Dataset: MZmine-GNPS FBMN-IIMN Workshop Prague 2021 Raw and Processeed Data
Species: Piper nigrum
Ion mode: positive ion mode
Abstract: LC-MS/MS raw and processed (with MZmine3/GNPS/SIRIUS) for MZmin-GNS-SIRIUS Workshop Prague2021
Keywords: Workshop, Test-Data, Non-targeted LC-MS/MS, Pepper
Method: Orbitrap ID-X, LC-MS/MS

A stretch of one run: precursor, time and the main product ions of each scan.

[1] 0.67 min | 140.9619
54.9372 / 2% | 55.9451 / 52% | 57.9346 / 3% | 58.9324 / 2% | 58.9975 / 32% | 71.9399 / 26% | 75.9450 / 1% | 77.0080 / 18% | 82.0134 / 73% | 89.9504 / 3% | 98.9610 / 2% | 99.9348 / 3% | 100.0240 / 100% | 112.9664 / 5% | 116.9716 / 2% | 117.9454 / 9% | 118.0345 / 12% | 135.9560 / 2%

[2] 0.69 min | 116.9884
57.9346 / 35% | 58.9324 / 14% | 58.9976 / 3% | 68.9818 / 2% | 70.0651 / 2% | 72.0804 / 24% | 74.9372 / 4% | 75.9350 / 100% | 77.0079 / 2% | 82.0134 / 5% | 86.9924 / 6% | 87.9931 / 1% | 92.9480 / 2% | 93.9456 / 74% | 98.9552 / 1% | 98.9613 / 2% | 100.0240 / 9% | 105.0029 / 6% | 111.9561 / 11%

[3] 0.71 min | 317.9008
147.0441 / 5% | 162.0673 / 13% | 163.0383 / 6% | 176.0459 / 3% | 178.0623 / 13% | 189.0540 / 5% | 190.0621 / 53% | 190.9885 / 6% | 191.0335 / 10% | 191.0707 / 5% | 193.0858 / 38% | 200.9727 / 6% | 202.9703 / 3% | 206.0576 / 19% | 218.9837 / 9% | 219.9845 / 4% | 220.9820 / 5% | 221.0809 / 100% | 221.9844 / 6% | 244.9082 / 11% | 245.9162 / 7% | 261.9212 / 5% | 262.9185 / 18% | 263.9269 / 6% | 271.9073 / 4% | 272.9034 / 28% | 280.9299 / 4% | 290.9134 / 9%

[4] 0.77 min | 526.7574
194.0487 / 6% | 347.0945 / 27% | 365.1046 / 100%

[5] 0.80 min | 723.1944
87.0560 / 4% | 126.0567 / 5% | 133.0620 / 4% | 138.0570 / 14% | 155.0205 / 7% | 185.0305 / 7% | 234.0889 / 3% | 245.0547 / 40% | 275.0649 / 4% | 283.0113 / 10% | 301.0197 / 4% | 305.0768 / 49% | 329.0745 / 5% | 343.0326 / 100% | 347.0869 / 9% | 397.2526 / 3% | 403.0457 / 6% | 407.1106 / 12% | 463.0692 / 7% | 520.3297 / 4%

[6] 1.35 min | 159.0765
55.9342 / 100% | 71.9290 / 11% | 72.9368 / 39% | 73.9447 / 2% | 76.9327 / 2% | 89.9396 / 5% | 90.9474 / 22% | 94.9433 / 1% | 96.9607 / 3% | 107.9501 / 9% | 108.9580 / 1% | 113.9634 / 3% | 114.9713 / 2% | 125.9608 / 1% | 128.9505 / 5% | 135.9452 / 2%

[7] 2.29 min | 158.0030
53.9388 / 7% | 55.9341 / 2% | 57.0698 / 3% | 58.0651 / 3% | 60.9862 / 10% | 67.0539 / 2% | 70.0648 / 10% | 70.9415 / 5% | 72.9369 / 2% | 73.0282 / 1% | 74.9371 / 8% | 75.9350 / 12% | 78.9966 / 100% | 88.9527 / 2% | 92.9477 / 4% | 93.9455 / 9% | 97.0072 / 76% | 98.9553 / 2% | 106.9916 / 22% | 111.9558 / 2% | 111.9678 / 2% | 116.9658 / 4% | 125.0021 / 8% | 143.0728 / 3% | 147.0552 / 1%

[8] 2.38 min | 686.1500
137.0593 / 7% | 225.9922 / 5% | 226.9996 / 9% | 234.9897 / 11% | 244.0024 / 10% | 249.9918 / 14% | 250.9995 / 5% | 262.9994 / 4% | 268.0023 / 23% | 269.0100 / 10% | 272.9844 / 7% | 273.9922 / 5% | 280.0026 / 5% | 281.0102 / 9% | 292.0027 / 8% | 293.0105 / 5% | 294.0181 / 6% | 304.0024 / 41% | 305.0099 / 9% | 310.0128 / 8% | 322.0127 / 8% | 339.0154 / 7% | 340.0226 / 8% | 352.0227 / 5% | 353.0306 / 6% | 362.0434 / 5% | 370.0334 / 100% | 371.0413 / 42%

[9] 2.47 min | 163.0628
55.9345 / 3% | 56.9649 / 1% | 57.0700 / 1% | 63.9425 / 1% | 65.0387 / 3% | 79.0543 / 2% | 80.9452 / 33% | 81.0698 / 2% | 84.9598 / 3% | 89.0387 / 4% | 91.0544 / 20% | 95.0489 / 1% | 98.9559 / 46% | 103.0418 / 1% | 103.0546 / 2% | 107.0491 / 1% | 115.9704 / 1% | 116.0502 / 1% | 116.9666 / 100% | 117.0573 / 2% | 118.9709 / 1% | 119.0496 / 2% | 123.0397 / 1% | 124.0703 / 1% | 135.0447 / 2% | 139.9826 / 11% | 140.0292 / 1% | 163.0632 / 1%

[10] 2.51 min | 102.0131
56.9649 / 100% | 60.9578 / 2% | 70.0127 / 2% | 74.9755 / 1% | 78.9973 / 2% | 79.0180 / 4% | 88.0232 / 1% | 97.0079 / 1%

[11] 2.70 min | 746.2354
83.0506 / 16% | 85.0235 / 15% | 85.0299 / 100% | 97.0661 / 7% | 111.0464 / 13% | 127.0412 / 12% | 141.0210 / 24% | 143.0716 / 4% | 157.0518 / 5% | 171.0688 / 12% | 183.0316 / 6% | 201.0432 / 25% | 249.8638 / 4% | 253.0870 / 3% | 261.0652 / 5% | 411.9642 / 3% | 651.9696 / 3%

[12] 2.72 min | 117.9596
58.0649 / 100% | 59.0727 / 64% | 59.9300 / 3% | 76.9327 / 7% | 94.9432 / 4%
